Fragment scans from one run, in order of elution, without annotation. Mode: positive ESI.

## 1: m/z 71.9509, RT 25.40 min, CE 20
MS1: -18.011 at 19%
48.813 [19] / 54.469 [19] / 55.933 [100] / 56.491 [19] / 67.642 [19]

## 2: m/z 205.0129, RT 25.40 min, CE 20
43.053 [100] / 136.955 [34] / 143.878 [18] / 144.990 [50] / 188.891 [18]

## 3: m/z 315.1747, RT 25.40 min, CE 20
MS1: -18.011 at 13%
42.916 [16] / 67.013 [16] / 148.919 [56] / 166.935 [100] / 194.992 [79] / 203.937 [53]
209.755 [16] / 213.937 [16] / 248.099 [16] / 262.793 [16] / 284.888 [16]

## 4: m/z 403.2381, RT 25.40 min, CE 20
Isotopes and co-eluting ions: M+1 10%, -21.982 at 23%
48.953 [9] / 51.954 [9] / 105.126 [9] / 121.835 [9] / 122.949 [29] / 137.167 [9]
154.836 [9] / 155.945 [9] / 170.818 [9] / 178.982 [9] / 209.979 [10] / 215.111 [9]
282.984 [33] / 297.192 [9] / 309.118 [9] / 349.421 [9] / 403.241 [100]

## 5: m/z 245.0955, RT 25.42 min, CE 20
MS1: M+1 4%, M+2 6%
48.951 [16] / 57.070 [82] / 57.076 [64] / 57.909 [16] / 69.957 [100] / 107.933 [16]
109.899 [16] / 128.075 [16] / 136.990 [16] / 144.044 [16] / 150.932 [89] / 159.204 [16]
181.012 [18] / 191.984 [16] / 192.167 [16] / 239.851 [16]

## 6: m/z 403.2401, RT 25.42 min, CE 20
90.037 [12] / 107.098 [12] / 126.840 [12] / 148.040 [12] / 173.060 [12] / 185.879 [12]
187.188 [12] / 193.031 [12] / 230.895 [12] / 233.103 [12] / 245.723 [12] / 260.190 [12]
305.706 [26] / 318.815 [12] / 369.135 [12] / 379.265 [12] / 396.174 [12] / 403.240 [100]

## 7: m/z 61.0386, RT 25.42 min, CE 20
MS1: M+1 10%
46.365 [100] / 48.284 [100] / 49.710 [100] / 50.982 [100] / 53.381 [100] / 58.887 [100]

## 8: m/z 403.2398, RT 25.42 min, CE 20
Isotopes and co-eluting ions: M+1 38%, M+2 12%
53.036 [21] / 74.890 [21] / 88.112 [21] / 109.875 [23] / 117.053 [21] / 158.939 [21]
164.906 [21] / 189.899 [21] / 204.022 [21] / 245.236 [21] / 296.093 [21] / 298.050 [47]
340.976 [21] / 369.231 [21] / 392.136 [21] / 403.245 [100]

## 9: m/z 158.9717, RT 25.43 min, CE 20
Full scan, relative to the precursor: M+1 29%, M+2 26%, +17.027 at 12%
54.085 [10] / 56.942 [100] / 75.990 [11] / 80.937 [10] / 82.104 [10] / 85.028 [10]
129.001 [10] / 153.007 [10]

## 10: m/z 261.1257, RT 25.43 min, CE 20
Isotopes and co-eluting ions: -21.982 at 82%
41.033 [20] / 53.084 [20] / 102.010 [20] / 149.155 [20] / 158.969 [100] / 181.106 [20]
220.997 [20] / 261.126 [60]

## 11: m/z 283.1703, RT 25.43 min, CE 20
40.976 [6] / 45.033 [100] / 50.217 [6] / 50.737 [6] / 55.053 [39] / 57.070 [29]
57.588 [15] / 59.654 [6] / 68.038 [6] / 69.718 [6] / 76.142 [6] / 90.685 [6]
133.088 [27] / 147.897 [36] / 163.143 [24] / 200.199 [15]

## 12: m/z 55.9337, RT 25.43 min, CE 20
55.934 [100]

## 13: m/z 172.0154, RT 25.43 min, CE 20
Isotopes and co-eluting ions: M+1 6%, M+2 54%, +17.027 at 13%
47.357 [64] / 53.930 [64] / 54.448 [64] / 55.933 [100] / 58.269 [64] / 74.466 [64]
81.209 [64] / 83.127 [64] / 101.712 [64] / 138.168 [64] / 160.436 [64] / 164.245 [64]
169.508 [64]

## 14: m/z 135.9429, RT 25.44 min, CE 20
56.941 [100] / 77.488 [22] / 86.344 [22] / 107.760 [22] / 120.723 [22] / 121.336 [22]
123.129 [22]

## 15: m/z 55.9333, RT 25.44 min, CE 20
45.032 [20] / 46.223 [20] / 48.242 [20] / 51.051 [20] / 55.934 [100]

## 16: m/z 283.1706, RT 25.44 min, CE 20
41.039 [26] / 42.037 [48] / 45.032 [100] / 88.123 [7] / 99.035 [7] / 102.890 [37]
104.011 [7] / 113.804 [7] / 119.616 [7] / 149.131 [22] / 178.986 [26] / 195.064 [32]

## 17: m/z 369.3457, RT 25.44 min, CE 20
45.026 [36] / 45.038 [68] / 52.056 [13] / 56.935 [13] / 74.061 [100] / 152.994 [51]
161.128 [46] / 218.192 [33] / 265.885 [35] / 271.892 [62] / 295.194 [55] / 323.977 [13]
326.718 [13] / 369.343 [26]

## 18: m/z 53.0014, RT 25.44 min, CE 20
40.295 [17] / 40.353 [17] / 44.987 [17] / 53.002 [100]

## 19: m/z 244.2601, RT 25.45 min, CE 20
49.933 [18] / 52.947 [86] / 60.050 [18] / 71.083 [100] / 80.049 [18] / 86.973 [18]
106.000 [18]

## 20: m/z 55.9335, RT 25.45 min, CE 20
55.939 [100]

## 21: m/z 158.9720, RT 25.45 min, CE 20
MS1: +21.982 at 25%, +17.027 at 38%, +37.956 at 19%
55.935 [58] / 56.940 [61] / 70.957 [100] / 84.090 [10] / 98.984 [52] / 102.142 [10]
114.957 [41] / 121.835 [10] / 122.906 [19]

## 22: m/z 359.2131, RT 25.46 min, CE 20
48.939 [16] / 51.029 [16] / 121.895 [16] / 132.902 [63] / 144.947 [16] / 152.058 [16]
153.116 [16] / 174.898 [65] / 277.307 [16] / 309.848 [16] / 352.908 [16] / 359.215 [100]

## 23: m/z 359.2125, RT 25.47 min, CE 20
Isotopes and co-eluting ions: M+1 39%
126.953 [100] / 143.079 [100] / 154.172 [100] / 158.990 [100] / 169.096 [100] / 183.808 [100]
213.115 [100] / 218.774 [100] / 220.773 [100] / 251.031 [100] / 252.775 [100] / 311.252 [100]
324.883 [100]

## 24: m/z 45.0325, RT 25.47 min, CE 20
40.072 [100]

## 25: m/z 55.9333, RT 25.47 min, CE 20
40.054 [100] / 49.024 [100]

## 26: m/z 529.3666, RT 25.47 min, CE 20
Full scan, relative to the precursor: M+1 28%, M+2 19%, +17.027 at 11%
44.056 [100] / 45.044 [24] / 45.963 [15] / 48.016 [15] / 84.884 [15] / 133.085 [58]
165.048 [15] / 177.109 [73] / 242.896 [15] / 280.715 [15] / 287.132 [15] / 325.274 [15]
327.221 [15] / 332.800 [15] / 340.848 [15] / 359.934 [15] / 408.920 [76] / 423.431 [15]

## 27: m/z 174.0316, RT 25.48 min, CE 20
49.458 [26] / 62.991 [26] / 71.954 [100] / 75.730 [26] / 83.695 [26] / 88.244 [26]
89.391 [26] / 96.101 [26] / 102.379 [26] / 118.455 [26] / 122.596 [26] / 126.537 [26]
148.455 [26]

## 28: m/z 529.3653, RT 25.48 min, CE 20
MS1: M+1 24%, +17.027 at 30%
45.032 [100] / 80.114 [7] / 82.986 [7] / 90.898 [7] / 91.051 [33] / 168.898 [7]
176.988 [7] / 177.112 [39] / 209.118 [29] / 210.117 [24] / 247.201 [22] / 266.311 [7]
304.103 [7] / 344.666 [7] / 351.804 [7] / 355.185 [7] / 414.050 [19] / 487.363 [21]

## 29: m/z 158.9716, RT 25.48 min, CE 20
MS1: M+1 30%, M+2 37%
55.934 [51] / 56.941 [100] / 56.963 [29] / 59.048 [37] / 113.985 [8] / 116.957 [8]
125.051 [8] / 142.175 [8] / 155.157 [8]

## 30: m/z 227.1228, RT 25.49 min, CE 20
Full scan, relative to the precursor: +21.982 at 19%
43.030 [16] / 53.037 [100] / 69.884 [16] / 148.921 [81] / 182.114 [16]

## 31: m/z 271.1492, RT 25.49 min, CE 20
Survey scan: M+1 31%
57.037 [20] / 77.079 [20] / 132.901 [80] / 150.944 [43] / 169.921 [74] / 184.963 [57]
185.900 [83] / 195.251 [20] / 229.944 [100] / 230.073 [89] / 254.236 [76]

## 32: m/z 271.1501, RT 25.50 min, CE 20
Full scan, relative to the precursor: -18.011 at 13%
44.056 [81] / 44.990 [98] / 46.942 [16] / 58.067 [53] / 77.934 [16] / 123.115 [81]
143.085 [16] / 150.911 [100] / 169.013 [16] / 190.831 [16] / 213.143 [16] / 260.124 [16]

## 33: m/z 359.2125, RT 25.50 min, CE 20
81.893 [27] / 104.077 [27] / 132.903 [94] / 165.937 [27] / 168.005 [27] / 232.918 [30]
262.706 [27] / 267.266 [100] / 272.102 [27] / 278.255 [27] / 289.876 [27] / 312.935 [27]
315.916 [73] / 322.928 [73] / 337.765 [27] / 356.223 [27]

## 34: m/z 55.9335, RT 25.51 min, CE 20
40.880 [13] / 42.085 [13] / 43.452 [13] / 46.553 [13] / 46.803 [13] / 55.933 [100]

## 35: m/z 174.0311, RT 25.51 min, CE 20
48.016 [100] / 59.002 [100] / 105.927 [100] / 112.117 [100] / 144.996 [100] / 164.797 [100]

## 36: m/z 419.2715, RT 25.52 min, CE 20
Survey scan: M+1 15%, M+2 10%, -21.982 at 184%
75.034 [47] / 162.125 [6] / 164.971 [6] / 168.800 [6] / 184.032 [6] / 195.977 [6]
222.910 [35] / 257.051 [6] / 279.179 [6] / 315.811 [23] / 321.898 [6] / 324.158 [6]
342.126 [6] / 377.848 [16] / 419.271 [100]

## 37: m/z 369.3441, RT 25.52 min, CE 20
51.051 [17] / 61.039 [96] / 64.051 [17] / 71.084 [100] / 91.064 [65] / 96.067 [17]
107.062 [17] / 133.083 [88] / 147.013 [17] / 147.910 [42] / 152.902 [71] / 164.076 [92]
169.197 [17] / 183.129 [46] / 211.974 [17] / 272.331 [17] / 307.688 [17] / 338.745 [17]

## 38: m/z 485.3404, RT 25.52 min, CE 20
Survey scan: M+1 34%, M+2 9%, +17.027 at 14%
44.057 [20] / 45.033 [100] / 70.051 [5] / 134.019 [5] / 165.088 [25] / 183.146 [5]
190.204 [5] / 201.181 [5] / 229.093 [5] / 291.227 [14] / 306.988 [22] / 313.956 [5]
327.051 [13] / 349.848 [14] / 367.434 [5] / 375.260 [18] / 388.837 [31] / 394.867 [28]

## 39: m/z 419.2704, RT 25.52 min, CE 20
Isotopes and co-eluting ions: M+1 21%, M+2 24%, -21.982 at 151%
43.055 [31] / 47.982 [7] / 151.100 [7] / 159.873 [7] / 178.799 [7] / 199.034 [7]
199.970 [7] / 222.889 [7] / 238.140 [7] / 275.932 [25] / 325.883 [33] / 341.940 [37]
361.708 [7] / 401.252 [7] / 419.274 [100]

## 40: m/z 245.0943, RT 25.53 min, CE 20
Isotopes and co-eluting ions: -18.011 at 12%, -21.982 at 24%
43.054 [100] / 52.910 [14] / 71.088 [57] / 78.045 [63] / 85.898 [14] / 109.069 [14]
109.911 [14] / 113.020 [14] / 117.124 [14] / 123.897 [52] / 159.987 [67] / 175.108 [63]
181.207 [14] / 184.907 [14] / 227.118 [14] / 229.179 [14] / 232.084 [73]

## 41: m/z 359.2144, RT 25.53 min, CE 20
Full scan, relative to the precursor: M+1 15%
106.984 [23] / 107.095 [23] / 113.020 [23] / 140.877 [23] / 145.961 [23] / 210.877 [100]
212.116 [23] / 212.904 [23] / 214.906 [23] / 223.006 [23] / 263.931 [23] / 277.936 [23]
280.273 [23] / 355.093 [23] / 359.211 [74]

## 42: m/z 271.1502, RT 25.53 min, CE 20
45.032 [81] / 53.038 [100] / 84.942 [19] / 87.020 [19] / 104.948 [88] / 123.947 [96]
136.862 [19] / 161.813 [19] / 168.962 [44] / 173.062 [19] / 182.902 [62] / 186.222 [19]
190.781 [19] / 194.986 [69] / 203.991 [19] / 212.947 [46] / 221.245 [19] / 222.256 [19]

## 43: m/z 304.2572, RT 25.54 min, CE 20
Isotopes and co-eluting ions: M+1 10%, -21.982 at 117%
64.940 [24] / 132.902 [100] / 137.108 [24] / 174.999 [24] / 177.813 [24] / 198.768 [24]
233.103 [24] / 244.856 [51] / 246.996 [24] / 262.874 [24] / 268.987 [27] / 275.911 [24]
288.999 [70] / 291.020 [24] / 295.974 [24] / 300.840 [24]

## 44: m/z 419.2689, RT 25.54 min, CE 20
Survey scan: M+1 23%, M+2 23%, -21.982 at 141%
40.944 [7] / 44.012 [45] / 47.010 [7] / 47.903 [7] / 64.947 [7] / 100.025 [18]
100.086 [7] / 102.017 [7] / 106.851 [7] / 152.988 [7] / 194.109 [7] / 199.868 [7]
251.916 [7] / 261.256 [7] / 329.814 [7] / 341.300 [21] / 363.282 [7] / 419.270 [100]

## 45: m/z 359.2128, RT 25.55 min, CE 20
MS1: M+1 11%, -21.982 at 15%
43.018 [60] / 57.077 [17] / 73.895 [17] / 77.890 [17] / 104.885 [17] / 150.914 [81]
158.891 [17] / 160.082 [17] / 202.963 [57] / 230.943 [17] / 243.820 [17] / 267.893 [17]
285.946 [51] / 341.312 [17] / 359.214 [100]

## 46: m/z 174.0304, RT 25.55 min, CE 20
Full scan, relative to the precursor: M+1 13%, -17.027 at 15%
40.677 [100] / 49.339 [100] / 58.825 [100] / 61.671 [100] / 78.190 [100] / 80.912 [100]
95.756 [100] / 101.427 [100] / 125.470 [100] / 132.090 [100] / 132.819 [100] / 136.634 [100]
144.708 [100]

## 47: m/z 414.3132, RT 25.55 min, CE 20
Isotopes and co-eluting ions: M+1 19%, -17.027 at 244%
45.032 [100] / 57.073 [98] / 71.083 [52] / 133.110 [69] / 144.960 [14] / 166.980 [14]
174.849 [51] / 227.127 [86] / 233.991 [14] / 271.153 [26] / 291.183 [14] / 333.896 [14]
340.656 [14] / 340.912 [14] / 363.210 [14] / 392.423 [14] / 394.661 [14] / 402.739 [14]

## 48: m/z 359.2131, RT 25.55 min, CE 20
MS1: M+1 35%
43.054 [100] / 67.922 [13] / 80.946 [81] / 81.036 [78] / 150.927 [35] / 185.040 [13]
201.925 [46] / 228.290 [13] / 280.971 [54] / 291.927 [13] / 301.077 [56] / 301.134 [47]
316.890 [13] / 359.210 [49]

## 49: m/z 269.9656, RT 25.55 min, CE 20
45.033 [100] / 48.016 [20] / 147.180 [20] / 164.902 [20] / 173.145 [20] / 176.131 [20]
198.909 [20] / 211.750 [20]

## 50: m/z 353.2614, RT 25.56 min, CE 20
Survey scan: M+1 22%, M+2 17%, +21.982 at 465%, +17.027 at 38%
45.032 [100] / 71.989 [17] / 119.135 [69] / 248.992 [79] / 252.123 [17] / 274.175 [17]
286.967 [17] / 288.158 [17] / 292.007 [17] / 317.940 [17] / 329.174 [67] / 336.775 [17]

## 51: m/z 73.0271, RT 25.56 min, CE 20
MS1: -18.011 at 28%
43.162 [16] / 46.761 [16] / 55.932 [100] / 59.118 [16]

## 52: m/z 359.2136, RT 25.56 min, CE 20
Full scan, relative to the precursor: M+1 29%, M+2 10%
41.940 [18] / 89.037 [18] / 90.961 [18] / 121.064 [100] / 132.901 [67] / 204.938 [47]
226.013 [75] / 232.949 [18] / 257.011 [61] / 259.251 [18] / 262.982 [18] / 285.236 [18]
287.134 [18] / 359.211 [73]

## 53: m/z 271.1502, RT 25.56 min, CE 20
72.957 [43] / 83.977 [43] / 160.927 [100] / 171.807 [43] / 185.883 [43] / 192.777 [43]
237.132 [43] / 254.245 [67] / 255.165 [43] / 260.936 [43]

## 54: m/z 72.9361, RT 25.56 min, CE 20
56.932 [100]

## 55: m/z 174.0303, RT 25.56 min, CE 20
68.034 [90] / 89.035 [90] / 94.949 [90] / 99.885 [100] / 169.070 [90]

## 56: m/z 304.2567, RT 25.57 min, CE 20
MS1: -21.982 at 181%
41.041 [18] / 72.936 [75] / 83.020 [43] / 109.016 [18] / 112.970 [20] / 128.869 [18]
129.044 [18] / 138.166 [18] / 141.957 [73] / 143.859 [18] / 145.026 [67] / 147.958 [100]
156.957 [65] / 158.873 [18] / 183.001 [73] / 190.990 [18] / 207.116 [75] / 249.826 [75]

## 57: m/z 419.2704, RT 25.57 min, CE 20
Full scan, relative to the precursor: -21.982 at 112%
51.938 [5] / 65.092 [5] / 77.934 [5] / 144.931 [5] / 156.114 [5] / 163.028 [19]
245.790 [17] / 291.154 [5] / 291.240 [5] / 373.059 [5] / 401.258 [17] / 419.269 [100]

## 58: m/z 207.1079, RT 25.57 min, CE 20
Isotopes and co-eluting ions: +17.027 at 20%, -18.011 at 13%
45.014 [100] / 54.985 [72] / 55.017 [85] / 75.075 [20] / 104.011 [20] / 118.102 [20]
140.068 [20] / 155.906 [20] / 169.852 [20] / 172.003 [20] / 172.820 [20]

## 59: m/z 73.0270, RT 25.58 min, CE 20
40.182 [7] / 44.293 [7] / 52.608 [7] / 55.934 [100]

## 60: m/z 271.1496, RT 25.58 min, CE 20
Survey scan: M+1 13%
53.041 [62] / 103.077 [20] / 162.958 [20] / 192.960 [100] / 193.223 [20] / 200.847 [20]
211.069 [20] / 219.039 [20] / 225.992 [20] / 229.989 [20] / 247.228 [20] / 254.246 [62]
255.245 [73] / 261.216 [20] / 264.866 [20] / 265.834 [20]

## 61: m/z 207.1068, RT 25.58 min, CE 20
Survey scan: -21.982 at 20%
51.989 [100] / 67.054 [100] / 83.112 [100] / 83.997 [100] / 87.064 [100] / 119.107 [100]
123.132 [100] / 136.123 [100]

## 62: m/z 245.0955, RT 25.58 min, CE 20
41.038 [100] / 56.942 [14] / 67.888 [14] / 94.099 [14] / 98.118 [14] / 147.849 [14]
173.149 [14] / 180.079 [14] / 208.097 [14] / 221.128 [14]

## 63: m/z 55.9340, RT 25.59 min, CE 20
42.865 [12] / 48.497 [12] / 55.933 [100]

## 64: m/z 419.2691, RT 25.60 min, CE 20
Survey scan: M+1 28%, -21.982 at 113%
73.073 [6] / 137.049 [6] / 173.789 [6] / 206.881 [26] / 282.014 [14] / 327.107 [6]
377.944 [6] / 419.271 [100]

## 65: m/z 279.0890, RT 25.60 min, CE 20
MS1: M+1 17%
55.933 [90] / 67.053 [41] / 72.937 [55] / 89.938 [33] / 114.967 [56] / 114.981 [63]
116.973 [42] / 117.931 [48] / 128.936 [39] / 135.943 [34] / 145.936 [48] / 146.946 [39]
149.019 [68] / 158.969 [100] / 176.982 [39] / 205.010 [35] / 220.037 [38] / 279.087 [38]

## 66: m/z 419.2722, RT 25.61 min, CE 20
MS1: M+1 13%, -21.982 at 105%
44.035 [10] / 63.032 [10] / 71.085 [66] / 177.209 [10] / 204.220 [10] / 225.131 [10]
269.268 [10] / 295.136 [58] / 325.121 [36] / 330.190 [10] / 333.070 [10] / 359.213 [21]
364.721 [10] / 378.905 [53] / 419.267 [100]

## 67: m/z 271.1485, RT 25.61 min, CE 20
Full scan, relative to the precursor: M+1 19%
70.944 [61] / 118.908 [94] / 120.976 [98] / 125.009 [18] / 125.977 [18] / 148.915 [100]
151.935 [69] / 191.844 [18] / 192.071 [18] / 195.919 [92] / 227.754 [18] / 254.244 [82]

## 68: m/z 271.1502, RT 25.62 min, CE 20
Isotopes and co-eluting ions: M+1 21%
45.032 [55] / 55.934 [100] / 56.962 [92] / 91.052 [34] / 105.043 [40] / 112.017 [14]
113.938 [55] / 122.112 [14] / 143.817 [14] / 150.936 [63] / 166.199 [14] / 185.964 [91]
189.085 [42] / 192.799 [14] / 211.969 [57] / 212.776 [14] / 213.024 [77] / 254.243 [80]

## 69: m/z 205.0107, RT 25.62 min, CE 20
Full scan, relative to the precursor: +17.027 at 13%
53.960 [26] / 55.018 [100] / 56.944 [83] / 70.011 [26] / 93.059 [26] / 105.959 [26]
158.159 [26] / 180.147 [26] / 181.010 [100]

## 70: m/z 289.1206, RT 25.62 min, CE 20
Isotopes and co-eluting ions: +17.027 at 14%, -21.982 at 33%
73.916 [24] / 88.060 [24] / 183.878 [24] / 239.048 [24] / 266.141 [24] / 279.731 [24]
289.118 [100]

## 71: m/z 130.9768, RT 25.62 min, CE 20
44.103 [100] / 45.284 [100] / 55.915 [100] / 62.437 [100] / 65.309 [100] / 71.435 [100]
72.313 [100] / 89.751 [100] / 112.153 [100] / 124.874 [100]

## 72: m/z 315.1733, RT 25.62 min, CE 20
45.033 [100] / 61.040 [81] / 75.982 [17] / 99.935 [17] / 134.961 [50] / 145.978 [17]
174.938 [17] / 209.935 [46] / 237.997 [92] / 254.876 [17]

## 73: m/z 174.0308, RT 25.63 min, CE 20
40.074 [20] / 46.324 [20] / 55.932 [100] / 57.775 [20] / 58.648 [20] / 68.558 [20]
69.217 [20] / 72.058 [20] / 97.387 [20] / 98.395 [20] / 106.475 [20] / 118.321 [20]

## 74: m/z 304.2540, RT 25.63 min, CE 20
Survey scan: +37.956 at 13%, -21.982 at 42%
51.999 [27] / 109.036 [27] / 164.951 [27] / 167.089 [88] / 174.122 [27] / 179.967 [100]
199.846 [27] / 222.987 [27] / 264.278 [27]

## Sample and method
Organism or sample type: Homo sapiens
Instrument: Bruker TIMS tof MS
Preparation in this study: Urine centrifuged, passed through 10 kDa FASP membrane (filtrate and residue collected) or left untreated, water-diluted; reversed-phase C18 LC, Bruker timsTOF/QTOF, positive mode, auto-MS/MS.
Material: urine
Extract: untreated raw urine
Sample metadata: chromatography: Reversed phase; Bruker Intensity Solo 1.8 C18-2 (2.1 × 100 mm 1.8 μm 90 Å); sample source: Urine; factor: Metabolite peak Area
Study: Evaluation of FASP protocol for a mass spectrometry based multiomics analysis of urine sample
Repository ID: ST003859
